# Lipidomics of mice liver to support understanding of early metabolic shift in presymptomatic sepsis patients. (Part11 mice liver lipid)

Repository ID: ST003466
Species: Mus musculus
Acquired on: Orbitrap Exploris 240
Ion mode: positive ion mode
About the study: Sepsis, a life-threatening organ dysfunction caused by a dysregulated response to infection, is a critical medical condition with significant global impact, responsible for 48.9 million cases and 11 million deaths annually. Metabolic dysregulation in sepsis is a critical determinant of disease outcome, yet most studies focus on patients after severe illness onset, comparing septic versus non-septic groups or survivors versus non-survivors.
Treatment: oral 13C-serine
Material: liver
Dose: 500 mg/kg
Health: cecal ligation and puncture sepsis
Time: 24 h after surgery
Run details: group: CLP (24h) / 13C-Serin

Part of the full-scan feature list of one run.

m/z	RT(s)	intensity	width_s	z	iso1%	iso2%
449.079	82	2.6e6	3	1	41	-
494.137	82	1.8e6	2	-	-	-
431.068	82	1.6e6	3	-	-	-
471.061	82	1.0e6	3	-	-	-
251.047	82	4.8e5	2	-	-	-
309.242	82	4.8e5	5	1	30	-
426.358	83	2.2e6	4	1	23	-
476.275	84	9.2e5	2	-	-	-
282.051	84	4.1e6	4	-	-	-
494.173	84	3.2e6	5	-	-	-
462.147	84	1.7e6	4	-	-	-
552.197	84	1.1e6	4	-	-	-
388.394	84	7.4e5	72	-	-	-
227.022	85	3.8e6	4	-	-	-
207.033	85	3.1e6	4	-	-	-
449.115	85	3.0e6	4	-	-	-
203.086	85	2.9e6	4	-	-	-
226.042	85	2.5e6	3	-	-	-
375.096	85	2.3e6	3	-	-	-
241.074	85	2.2e6	3	-	-	-
283.030	85	1.8e6	3	-	-	-
495.173	85	1.8e6	4	1	42	-
322.077	85	1.8e6	4	-	-	-
227.040	85	1.7e6	3	-	-	-
250.038	85	1.4e6	3	-	-	-
341.109	85	1.4e6	3	-	-	-
227.449	85	1.2e6	3	-	-	-
229.001	85	1.2e6	4	-	-	-
506.173	85	9.7e5	5	-	-	-
489.107	85	6.7e5	5	-	-	-
507.170	85	6.7e5	4	-	-	-
214.918	85	6.3e5	55	-	-	-
604.364	85	3.8e6	4	1	36	-
531.274	85	2.6e6	3	-	-	-
283.048	85	2.5e6	4	-	-	-
512.184	85	2.5e6	5	1	29	-
623.063	85	1.3e6	5	-	-	-
548.301	85	1.1e6	3	-	-	-
487.352	88	4.6e5	3	-	-	-
482.405	88	2.9e5	10	-	-	-
